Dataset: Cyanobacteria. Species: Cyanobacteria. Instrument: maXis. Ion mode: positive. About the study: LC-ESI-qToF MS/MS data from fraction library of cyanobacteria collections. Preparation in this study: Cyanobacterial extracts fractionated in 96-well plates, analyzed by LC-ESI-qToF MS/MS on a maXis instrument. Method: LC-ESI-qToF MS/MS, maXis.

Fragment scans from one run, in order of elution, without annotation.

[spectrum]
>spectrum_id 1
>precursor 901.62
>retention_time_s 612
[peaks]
• 226.95: 8.9%
• 476.26: 5.4%
• 503.24: 6.5%
• 531.24: 10.9%
• 559.23: 7.1%
• 591.26: 47.6%
• 592.26: 11.4%
• 823.51: 6.3%
• 851.51: 5.7%
• 852.51: 7.8%
• 883.54: 26.9%
• 884.54: 12.0%
• 885.53: 6.2%
• 901.55: 100.0%

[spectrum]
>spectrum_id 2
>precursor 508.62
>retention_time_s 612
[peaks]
• 90.97: 5.6%
• 226.95: 13.9%
• 230.87: 5.3%
• 257.13: 5.1%
• 269.30: 5.1%
• 284.88: 5.0%
• 320.87: 4.9%
• 371.15: 6.7%
• 397.31: 5.6%
• 474.82: 5.7%
• 492.55: 5.4%
• 498.89: 5.2%
• 506.56: 5.0%
• 508.58: 100.0%

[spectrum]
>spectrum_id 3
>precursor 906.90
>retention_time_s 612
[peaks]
• 226.95: 23.5%
• 362.92: 16.4%
• 430.92: 20.4%
• 531.24: 14.6%
• 532.24: 29.0%
• 591.26: 68.1%
• 592.26: 43.8%
• 593.27: 17.8%
• 884.55: 13.2%
• 885.55: 30.3%
• 886.56: 16.4%
• 902.55: 44.6%
• 903.56: 100.0%
• 904.57: 44.6%

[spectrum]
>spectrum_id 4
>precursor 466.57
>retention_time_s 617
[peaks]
• 150.92: 6.8%
• 158.97: 9.2%
• 226.95: 15.2%
• 242.28: 7.1%
• 242.30: 7.8%
• 264.96: 6.2%
• 265.95: 7.3%
• 280.58: 6.6%
• 357.15: 7.6%
• 464.29: 7.3%
• 466.32: 14.2%
• 466.41: 6.2%
• 466.53: 100.0%
• 466.82: 13.5%

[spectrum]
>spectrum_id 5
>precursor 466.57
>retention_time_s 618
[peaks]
• 158.96: 12.6%
• 168.89: 8.2%
• 184.89: 7.1%
• 186.18: 6.3%
• 210.41: 8.0%
• 226.95: 7.5%
• 242.28: 17.2%
• 256.17: 6.1%
• 286.14: 7.5%
• 445.74: 8.7%
• 463.78: 7.7%
• 466.33: 9.7%
• 466.53: 100.0%
• 466.83: 16.5%

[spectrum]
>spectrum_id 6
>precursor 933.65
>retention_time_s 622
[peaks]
• 226.95: 15.1%
• 503.23: 5.9%
• 518.23: 9.2%
• 519.22: 8.7%
• 520.25: 6.3%
• 577.28: 12.6%
• 578.28: 10.8%
• 604.27: 7.3%
• 605.27: 8.1%
• 621.27: 6.9%
• 636.29: 12.7%
• 637.29: 9.7%
• 665.29: 8.3%
• 933.57: 100.0%

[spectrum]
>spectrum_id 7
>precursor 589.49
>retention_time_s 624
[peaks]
• 127.04: 6.7%
• 156.08: 7.1%
• 235.13: 6.2%
• 250.11: 10.1%
• 252.88: 9.3%
• 283.15: 5.5%
• 320.86: 5.5%
• 352.90: 5.9%
• 388.86: 5.6%
• 463.29: 6.4%
• 464.30: 6.5%
• 527.43: 5.5%
• 587.44: 5.5%
• 589.44: 100.0%

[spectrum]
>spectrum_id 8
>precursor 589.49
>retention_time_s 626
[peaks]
• 184.89: 6.4%
• 218.06: 7.7%
• 226.95: 6.9%
• 250.10: 15.2%
• 253.88: 6.6%
• 277.18: 6.4%
• 282.44: 6.6%
• 301.25: 6.9%
• 336.92: 6.4%
• 352.90: 7.8%
• 454.16: 7.3%
• 456.83: 16.3%
• 587.41: 20.3%
• 589.44: 100.0%

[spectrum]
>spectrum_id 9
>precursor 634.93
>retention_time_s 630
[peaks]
• 130.12: 8.3%
• 158.96: 10.2%
• 226.95: 64.8%
• 293.17: 6.9%
• 294.94: 10.2%
• 329.25: 6.8%
• 362.93: 100.0%
• 430.92: 37.2%
• 431.91: 8.8%
• 483.38: 8.1%
• 498.91: 30.8%
• 566.88: 12.7%
• 631.44: 7.3%
• 634.86: 10.8%

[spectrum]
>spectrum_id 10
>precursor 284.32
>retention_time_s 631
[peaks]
• 55.79: 7.3%
• 97.94: 5.1%
• 130.40: 5.5%
• 162.90: 6.9%
• 210.89: 6.3%
• 216.84: 5.1%
• 217.89: 5.1%
• 243.88: 8.5%
• 246.24: 5.6%
• 257.18: 5.3%
• 280.38: 5.0%
• 282.28: 4.9%
• 284.29: 100.0%
• 284.34: 8.9%

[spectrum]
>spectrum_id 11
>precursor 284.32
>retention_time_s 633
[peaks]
• 83.46: 3.8%
• 125.11: 4.9%
• 132.99: 4.2%
• 138.21: 4.2%
• 165.47: 3.8%
• 183.73: 3.6%
• 187.08: 4.0%
• 189.41: 4.3%
• 202.00: 3.9%
• 217.09: 4.3%
• 261.89: 3.8%
• 269.70: 4.7%
• 284.21: 3.7%
• 284.30: 100.0%

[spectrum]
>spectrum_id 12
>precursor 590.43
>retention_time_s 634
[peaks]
• 184.89: 4.8%
• 199.09: 6.3%
• 252.87: 4.6%
• 320.86: 6.8%
• 337.16: 3.9%
• 375.25: 12.6%
• 376.25: 3.8%
• 388.85: 7.4%
• 401.26: 6.6%
• 402.27: 4.0%
• 456.83: 5.0%
• 587.41: 4.3%
• 590.39: 100.0%
• 590.44: 31.3%

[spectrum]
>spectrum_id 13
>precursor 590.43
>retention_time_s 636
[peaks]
• 226.05: 12.4%
• 252.88: 10.9%
• 320.85: 10.1%
• 369.37: 15.7%
• 375.25: 45.8%
• 376.25: 16.2%
• 388.85: 14.9%
• 401.26: 23.1%
• 456.84: 23.1%
• 463.30: 14.9%
• 553.43: 10.1%
• 587.43: 16.0%
• 590.38: 100.0%
• 590.44: 95.8%

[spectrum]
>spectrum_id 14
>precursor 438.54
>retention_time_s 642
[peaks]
• 154.78: 3.9%
• 171.87: 3.4%
• 185.89: 4.3%
• 242.29: 3.5%
• 306.88: 3.3%
• 371.16: 9.2%
• 391.15: 3.3%
• 395.14: 3.9%
• 396.12: 3.1%
• 403.36: 3.3%
• 418.92: 3.7%
• 432.12: 3.3%
• 438.50: 100.0%
• 438.78: 3.9%

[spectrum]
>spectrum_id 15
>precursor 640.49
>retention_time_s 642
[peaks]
• 124.09: 6.1%
• 226.95: 8.3%
• 268.96: 4.1%
• 273.19: 5.4%
• 282.32: 4.2%
• 283.29: 6.8%
• 371.15: 4.1%
• 485.42: 4.2%
• 635.43: 4.1%
• 637.92: 4.7%
• 637.96: 4.6%
• 640.27: 5.5%
• 640.44: 100.0%
• 640.63: 4.8%

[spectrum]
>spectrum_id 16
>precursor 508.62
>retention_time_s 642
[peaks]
• 212.98: 4.8%
• 243.29: 5.1%
• 255.29: 5.4%
• 256.26: 9.2%
• 256.29: 6.0%
• 270.32: 4.9%
• 270.98: 5.2%
• 280.88: 4.8%
• 284.30: 8.9%
• 301.21: 5.1%
• 306.90: 10.9%
• 438.84: 5.4%
• 465.17: 4.8%
• 508.57: 100.0%

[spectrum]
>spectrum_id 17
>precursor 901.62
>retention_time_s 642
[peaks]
• 226.95: 39.8%
• 362.93: 15.0%
• 430.90: 17.4%
• 485.23: 12.3%
• 504.26: 15.5%
• 520.24: 10.0%
• 591.26: 40.5%
• 592.26: 19.2%
• 606.28: 12.5%
• 823.51: 12.0%
• 851.51: 22.4%
• 883.54: 17.6%
• 884.52: 31.2%
• 901.54: 100.0%

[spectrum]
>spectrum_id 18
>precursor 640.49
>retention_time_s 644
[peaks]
• 130.67: 5.6%
• 158.96: 6.7%
• 226.95: 10.6%
• 242.92: 5.1%
• 247.15: 5.1%
• 453.44: 5.4%
• 520.58: 5.0%
• 552.13: 5.7%
• 587.28: 4.8%
• 594.71: 6.2%
• 638.68: 5.3%
• 638.96: 7.8%
• 640.45: 100.0%
• 640.58: 6.6%

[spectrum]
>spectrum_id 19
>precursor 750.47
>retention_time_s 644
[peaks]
• 226.95: 5.2%
• 693.34: 6.3%
• 709.38: 100.0%
• 710.38: 35.5%
• 711.38: 53.8%
• 712.38: 14.1%
• 713.38: 4.2%

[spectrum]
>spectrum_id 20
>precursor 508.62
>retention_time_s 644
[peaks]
• 102.10: 6.7%
• 177.61: 5.8%
• 191.88: 5.4%
• 226.95: 4.9%
• 256.26: 10.5%
• 257.30: 5.4%
• 284.29: 12.3%
• 318.88: 5.3%
• 388.87: 6.2%
• 430.92: 5.8%
• 439.15: 5.3%
• 474.82: 5.9%
• 503.44: 5.3%
• 508.58: 100.0%

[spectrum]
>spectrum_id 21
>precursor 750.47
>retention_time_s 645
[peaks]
• 226.95: 5.0%
• 617.39: 4.2%
• 693.35: 4.6%
• 695.33: 4.4%
• 709.38: 100.0%
• 710.38: 38.6%
• 711.38: 47.1%
• 712.38: 13.6%
• 713.39: 4.1%

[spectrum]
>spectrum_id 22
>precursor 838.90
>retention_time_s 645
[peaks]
• 158.96: 12.9%
• 221.55: 8.9%
• 226.95: 100.0%
• 227.95: 15.3%
• 275.13: 9.8%
• 362.92: 18.3%
• 430.92: 17.7%
• 498.90: 20.3%
• 566.89: 40.2%
• 569.88: 8.5%
• 603.76: 9.0%
• 635.88: 10.3%
• 702.86: 18.1%
• 770.85: 9.4%

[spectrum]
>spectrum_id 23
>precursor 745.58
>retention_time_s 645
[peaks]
• 200.95: 4.1%
• 226.95: 11.6%
• 430.91: 9.6%
• 444.87: 4.5%
• 499.02: 4.2%
• 615.39: 18.0%
• 653.31: 7.7%
• 709.38: 100.0%
• 709.45: 8.9%
• 710.39: 16.8%
• 745.42: 5.9%
• 745.52: 16.7%

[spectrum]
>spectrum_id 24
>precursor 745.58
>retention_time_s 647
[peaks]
• 226.95: 5.5%
• 242.92: 8.5%
• 248.12: 5.3%
• 282.28: 5.6%
• 388.87: 5.2%
• 442.87: 5.9%
• 508.57: 7.4%
• 551.50: 6.0%
• 615.38: 9.3%
• 693.35: 10.7%
• 709.38: 100.0%
• 710.38: 18.1%
• 741.57: 5.5%
• 745.53: 10.9%

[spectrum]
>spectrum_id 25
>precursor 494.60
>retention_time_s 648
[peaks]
• 142.98: 1.1%
• 158.96: 1.2%
• 164.24: 1.6%
• 226.95: 9.5%
• 270.32: 1.8%
• 271.33: 1.2%
• 285.67: 1.1%
• 357.15: 1.2%
• 362.93: 1.9%
• 437.19: 1.5%
• 494.30: 1.1%
• 494.57: 100.0%
• 494.68: 1.1%
• 494.75: 1.2%

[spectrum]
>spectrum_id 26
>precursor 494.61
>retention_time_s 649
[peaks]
• 106.96: 1.8%
• 109.55: 1.9%
• 145.24: 2.5%
• 165.14: 1.8%
• 226.95: 13.5%
• 242.28: 3.3%
• 270.31: 2.0%
• 271.31: 2.1%
• 294.93: 2.8%
• 456.31: 2.2%
• 471.78: 1.7%
• 475.39: 1.7%
• 492.56: 3.3%
• 494.56: 100.0%

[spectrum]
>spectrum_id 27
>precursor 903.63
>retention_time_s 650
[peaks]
• 158.97: 19.0%
• 226.95: 100.0%
• 430.91: 21.1%
• 460.22: 20.0%
• 476.26: 20.0%
• 531.24: 33.3%
• 591.26: 47.9%
• 634.87: 41.1%
• 702.87: 19.5%
• 852.54: 28.7%
• 883.53: 24.8%
• 885.54: 26.8%
• 901.55: 66.1%
• 903.56: 74.1%

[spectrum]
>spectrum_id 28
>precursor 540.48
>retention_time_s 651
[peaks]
• 181.13: 17.6%
• 200.95: 16.7%
• 210.12: 7.5%
• 226.95: 10.4%
• 270.98: 9.2%
• 404.91: 8.6%
• 413.94: 7.7%
• 472.70: 7.8%
• 499.29: 8.0%
• 537.59: 16.7%
• 538.60: 10.8%
• 540.36: 7.8%
• 540.44: 100.0%
• 540.85: 8.6%

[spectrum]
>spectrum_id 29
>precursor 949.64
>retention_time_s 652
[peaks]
• 226.95: 11.0%
• 362.92: 5.9%
• 503.25: 12.3%
• 504.25: 7.0%
• 505.25: 5.8%
• 534.23: 14.9%
• 534.26: 18.4%
• 535.27: 7.1%
• 572.24: 5.8%
• 593.28: 32.8%
• 594.28: 5.6%
• 627.26: 5.1%
• 652.30: 6.6%
• 949.57: 100.0%

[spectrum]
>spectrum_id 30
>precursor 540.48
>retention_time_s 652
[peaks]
• 125.06: 12.4%
• 145.10: 6.9%
• 203.11: 7.5%
• 226.95: 6.9%
• 239.07: 7.6%
• 269.95: 6.7%
• 276.85: 6.7%
• 336.91: 11.7%
• 472.25: 7.3%
• 537.61: 11.1%
• 538.59: 12.9%
• 540.44: 100.0%
• 540.52: 11.4%
• 540.82: 7.2%

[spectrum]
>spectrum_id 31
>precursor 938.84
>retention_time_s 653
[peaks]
• 226.95: 46.7%
• 518.23: 29.3%
• 519.23: 24.0%
• 551.27: 30.8%
• 566.88: 22.3%
• 578.29: 51.9%
• 579.29: 22.5%
• 636.29: 37.2%
• 637.30: 28.0%
• 666.31: 24.9%
• 858.56: 24.9%
• 934.58: 100.0%
• 935.58: 94.1%
• 936.58: 46.3%

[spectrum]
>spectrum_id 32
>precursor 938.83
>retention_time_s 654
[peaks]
• 226.95: 26.2%
• 518.23: 16.7%
• 519.23: 22.2%
• 520.24: 21.4%
• 550.25: 16.7%
• 577.28: 15.7%
• 578.28: 38.7%
• 579.29: 18.4%
• 637.29: 27.1%
• 699.27: 16.2%
• 858.56: 21.4%
• 934.58: 100.0%
• 935.58: 89.5%
• 936.58: 26.5%

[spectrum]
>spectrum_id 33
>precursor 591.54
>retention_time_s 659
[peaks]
• 184.89: 19.0%
• 226.95: 13.9%
• 320.86: 14.6%
• 322.86: 9.3%
• 388.86: 46.9%
• 420.90: 9.3%
• 456.84: 21.0%
• 494.57: 14.6%
• 588.41: 12.5%
• 589.40: 22.4%
• 589.43: 33.1%
• 590.04: 11.5%
• 591.49: 100.0%
• 591.88: 23.2%

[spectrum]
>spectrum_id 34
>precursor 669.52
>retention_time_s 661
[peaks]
• 77.26: 7.1%
• 158.97: 14.1%
• 226.95: 34.1%
• 252.06: 7.3%
• 362.93: 14.6%
• 372.24: 7.1%
• 430.92: 26.6%
• 498.90: 7.4%
• 529.45: 7.1%
• 615.63: 8.1%
• 665.46: 7.6%
• 667.49: 8.5%
• 669.20: 8.7%
• 669.46: 100.0%

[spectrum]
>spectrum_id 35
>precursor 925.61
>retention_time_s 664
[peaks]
• 158.96: 13.1%
• 226.95: 36.8%
• 300.87: 9.2%
• 310.88: 11.2%
• 320.48: 9.6%
• 430.92: 12.0%
• 495.58: 11.0%
• 554.38: 11.4%
• 592.50: 9.6%
• 922.01: 24.7%
• 923.53: 100.0%
• 925.53: 41.3%
• 925.65: 12.3%
• 925.74: 20.6%

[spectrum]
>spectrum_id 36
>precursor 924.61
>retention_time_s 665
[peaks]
• 226.95: 60.9%
• 227.95: 9.4%
• 242.93: 11.8%
• 339.95: 9.2%
• 430.91: 10.5%
• 465.21: 11.9%
• 583.88: 13.2%
• 649.85: 10.7%
• 678.30: 10.4%
• 719.85: 11.5%
• 920.56: 34.4%
• 921.56: 21.3%
• 922.00: 50.0%
• 924.53: 100.0%

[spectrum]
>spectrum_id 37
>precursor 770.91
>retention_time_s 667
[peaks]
• 158.97: 17.9%
• 200.95: 7.6%
• 226.95: 100.0%
• 362.93: 18.9%
• 430.91: 26.6%
• 431.91: 12.0%
• 473.07: 19.3%
• 498.90: 34.4%
• 566.89: 19.2%
• 634.88: 12.8%
• 767.51: 7.5%
• 767.95: 7.3%
• 770.59: 7.9%
• 770.63: 10.5%

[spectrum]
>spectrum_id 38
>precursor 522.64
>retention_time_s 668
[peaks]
• 184.89: 2.3%
• 184.98: 1.5%
• 270.31: 4.9%
• 271.31: 2.2%
• 274.42: 2.0%
• 299.83: 1.5%
• 320.86: 2.2%
• 330.88: 1.6%
• 352.61: 1.5%
• 500.88: 1.8%
• 520.59: 4.0%
• 522.60: 100.0%
• 522.69: 1.5%
• 522.76: 1.4%

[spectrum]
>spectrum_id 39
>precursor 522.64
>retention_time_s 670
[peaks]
• 242.24: 0.9%
• 252.88: 1.1%
• 270.31: 1.9%
• 320.87: 2.4%
• 321.86: 0.8%
• 388.85: 2.1%
• 464.52: 1.1%
• 475.43: 0.8%
• 481.85: 0.9%
• 519.32: 1.1%
• 520.58: 1.7%
• 520.83: 0.9%
• 522.60: 100.0%
• 522.66: 1.8%

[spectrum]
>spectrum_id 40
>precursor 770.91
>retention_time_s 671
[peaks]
• 158.96: 41.6%
• 226.95: 100.0%
• 228.96: 13.0%
• 362.92: 38.7%
• 430.91: 55.7%
• 431.95: 11.6%
• 473.07: 24.4%
• 498.90: 44.8%
• 499.90: 21.3%
• 566.89: 26.9%
• 634.88: 18.6%
• 669.47: 11.6%
• 702.88: 11.4%
• 767.60: 12.1%

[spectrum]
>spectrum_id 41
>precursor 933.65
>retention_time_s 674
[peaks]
• 226.95: 14.8%
• 362.92: 7.8%
• 517.26: 13.4%
• 518.23: 6.8%
• 518.25: 7.6%
• 519.24: 5.9%
• 535.27: 6.0%
• 549.25: 6.4%
• 577.28: 14.6%
• 605.27: 8.6%
• 621.27: 7.2%
• 636.29: 12.2%
• 637.30: 6.5%
• 933.58: 100.0%

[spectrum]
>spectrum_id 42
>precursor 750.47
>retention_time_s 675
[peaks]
• 693.36: 5.4%
• 695.35: 4.5%
• 709.38: 100.0%
• 710.39: 46.0%
• 711.38: 46.5%
• 712.38: 24.0%
• 714.38: 4.4%

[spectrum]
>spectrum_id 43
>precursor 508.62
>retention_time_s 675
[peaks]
• 158.96: 15.0%
• 226.95: 7.9%
• 232.13: 7.1%
• 257.27: 10.5%
• 278.20: 5.8%
• 306.90: 6.5%
• 354.37: 5.4%
• 371.16: 15.3%
• 372.16: 5.3%
• 436.79: 6.9%
• 464.51: 5.7%
• 471.81: 6.3%
• 506.55: 5.4%
• 508.58: 100.0%

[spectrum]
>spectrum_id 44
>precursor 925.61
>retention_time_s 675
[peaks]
• 224.05: 12.5%
• 226.95: 25.6%
• 329.24: 10.0%
• 388.85: 12.0%
• 430.92: 14.9%
• 537.22: 11.6%
• 551.26: 10.0%
• 891.52: 12.0%
• 922.02: 24.4%
• 923.05: 14.4%
• 923.53: 100.0%
• 925.54: 67.9%
• 925.70: 11.6%
• 925.85: 9.6%

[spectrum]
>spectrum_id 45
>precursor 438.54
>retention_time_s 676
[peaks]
• 128.15: 3.8%
• 158.97: 4.6%
• 188.98: 3.6%
• 214.25: 5.7%
• 215.26: 3.6%
• 338.45: 3.8%
• 345.96: 3.4%
• 371.17: 4.9%
• 374.25: 4.5%
• 436.22: 4.1%
• 436.44: 3.4%
• 438.24: 4.6%
• 438.33: 4.2%
• 438.50: 100.0%

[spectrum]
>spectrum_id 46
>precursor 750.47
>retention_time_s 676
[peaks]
• 226.95: 14.6%
• 487.19: 4.7%
• 494.58: 6.6%
• 694.35: 5.1%
• 695.35: 4.9%
• 709.38: 100.0%
• 710.38: 58.5%
• 711.38: 43.6%
• 712.38: 18.0%
• 746.84: 4.5%
• 750.40: 4.1%

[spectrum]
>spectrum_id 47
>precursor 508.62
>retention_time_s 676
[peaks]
• 97.10: 8.5%
• 155.11: 5.2%
• 158.99: 5.1%
• 202.21: 5.2%
• 226.95: 10.8%
• 242.28: 5.8%
• 256.26: 8.8%
• 372.15: 5.6%
• 464.52: 7.1%
• 481.81: 5.9%
• 505.70: 5.9%
• 505.83: 7.0%
• 508.49: 5.2%
• 508.58: 100.0%

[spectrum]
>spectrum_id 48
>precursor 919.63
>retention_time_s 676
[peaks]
• 226.95: 90.6%
• 521.24: 29.9%
• 531.24: 33.9%
• 535.23: 28.6%
• 536.24: 31.7%
• 574.26: 26.3%
• 579.30: 33.0%
• 591.26: 87.9%
• 592.27: 29.9%
• 678.29: 27.2%
• 916.57: 26.8%
• 916.73: 29.0%
• 917.56: 26.3%
• 919.56: 100.0%

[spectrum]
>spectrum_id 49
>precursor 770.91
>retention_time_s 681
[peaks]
• 184.52: 9.8%
• 226.95: 100.0%
• 294.94: 26.2%
• 343.10: 8.8%
• 362.92: 40.2%
• 430.91: 40.1%
• 473.08: 11.6%
• 498.90: 40.2%
• 566.90: 23.8%
• 567.90: 8.6%
• 634.88: 24.6%
• 635.87: 14.5%
• 702.86: 16.6%
• 770.72: 9.0%

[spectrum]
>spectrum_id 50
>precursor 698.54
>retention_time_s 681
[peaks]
• 158.96: 12.5%
• 226.95: 54.2%
• 270.22: 9.4%
• 362.93: 31.2%
• 430.92: 44.8%
• 498.90: 13.2%
• 552.66: 8.6%
• 566.89: 24.6%
• 567.91: 9.6%
• 634.88: 19.6%
• 696.51: 12.6%
• 698.27: 8.3%
• 698.48: 100.0%
• 698.62: 8.9%

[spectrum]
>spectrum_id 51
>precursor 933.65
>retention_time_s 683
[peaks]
• 226.95: 21.1%
• 362.93: 18.3%
• 518.23: 22.7%
• 519.24: 15.4%
• 551.26: 31.4%
• 552.27: 21.3%
• 577.28: 17.0%
• 578.28: 13.2%
• 605.28: 16.9%
• 636.29: 13.2%
• 637.30: 14.8%
• 845.55: 15.3%
• 931.56: 39.4%
• 933.58: 100.0%

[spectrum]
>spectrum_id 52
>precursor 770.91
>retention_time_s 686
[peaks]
• 158.96: 15.6%
• 226.95: 100.0%
• 294.94: 10.6%
• 362.93: 44.0%
• 430.91: 46.0%
• 431.92: 9.0%
• 498.90: 71.7%
• 499.91: 9.6%
• 500.90: 9.6%
• 566.88: 65.9%
• 568.88: 10.7%
• 634.88: 16.3%
• 767.58: 8.7%
• 768.57: 13.3%

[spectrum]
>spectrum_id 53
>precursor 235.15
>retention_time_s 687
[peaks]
• 59.58: 11.8%
• 102.37: 7.5%
• 103.90: 9.1%
• 122.06: 8.7%
• 135.05: 8.5%
• 136.05: 9.3%
• 233.12: 7.5%
• 235.13: 100.0%
• 235.23: 5.8%

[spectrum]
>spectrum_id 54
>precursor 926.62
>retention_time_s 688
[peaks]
• 158.97: 20.3%
• 226.95: 48.3%
• 430.92: 22.8%
• 479.24: 16.9%
• 551.26: 100.0%
• 552.27: 45.3%
• 605.28: 18.4%
• 651.87: 17.2%
• 844.55: 22.3%
• 857.68: 19.1%
• 923.52: 30.9%
• 924.53: 35.8%
• 926.54: 49.0%
• 926.71: 19.1%

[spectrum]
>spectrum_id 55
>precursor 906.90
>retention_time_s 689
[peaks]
• 158.96: 16.8%
• 226.95: 100.0%
• 362.93: 25.8%
• 498.89: 19.5%
• 503.25: 12.3%
• 531.25: 19.2%
• 591.26: 19.2%
• 592.26: 13.9%
• 633.23: 14.8%
• 702.86: 15.6%
• 770.85: 17.7%
• 902.55: 13.7%
• 903.56: 30.8%
• 904.56: 41.5%

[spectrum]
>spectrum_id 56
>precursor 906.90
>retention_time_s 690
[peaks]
• 158.96: 26.0%
• 226.95: 100.0%
• 362.93: 38.3%
• 430.91: 23.2%
• 566.89: 30.2%
• 591.27: 23.0%
• 592.27: 21.2%
• 593.26: 20.3%
• 634.88: 23.9%
• 702.87: 19.3%
• 770.85: 23.0%
• 902.54: 34.8%
• 903.56: 22.7%
• 904.55: 25.8%

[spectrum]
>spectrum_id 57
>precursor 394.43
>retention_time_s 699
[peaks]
• 130.16: 8.7%
• 131.16: 6.0%
• 142.12: 12.7%
• 158.97: 11.5%
• 205.44: 5.7%
• 209.08: 7.3%
• 226.96: 13.1%
• 325.16: 6.2%
• 363.47: 8.4%
• 388.45: 5.9%
• 394.21: 8.4%
• 394.41: 100.0%
• 394.50: 7.8%

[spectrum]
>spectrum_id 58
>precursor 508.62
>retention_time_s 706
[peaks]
• 142.07: 7.4%
• 158.96: 10.0%
• 226.95: 15.3%
• 256.26: 10.8%
• 256.31: 7.6%
• 271.33: 9.6%
• 284.30: 8.6%
• 372.89: 9.1%
• 439.14: 7.9%
• 450.51: 7.4%
• 474.30: 8.3%
• 506.51: 7.6%
• 508.44: 7.6%
• 508.58: 100.0%

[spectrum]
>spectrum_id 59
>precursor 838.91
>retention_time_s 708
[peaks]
• 60.09: 10.8%
• 145.01: 15.7%
• 158.96: 26.0%
• 226.95: 100.0%
• 227.96: 13.3%
• 362.93: 17.4%
• 430.91: 20.7%
• 430.97: 11.2%
• 498.90: 14.3%
• 566.89: 27.2%
• 634.89: 19.2%
• 669.97: 11.5%
• 702.86: 40.5%
• 770.87: 17.0%

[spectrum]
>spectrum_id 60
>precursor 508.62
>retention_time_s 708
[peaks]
• 90.98: 9.2%
• 186.89: 7.4%
• 226.95: 14.2%
• 228.22: 8.1%
• 234.90: 8.5%
• 235.13: 8.8%
• 335.26: 7.4%
• 356.52: 8.3%
• 371.18: 9.8%
• 372.16: 12.1%
• 385.17: 7.8%
• 437.22: 7.3%
• 461.29: 7.6%
• 508.58: 100.0%
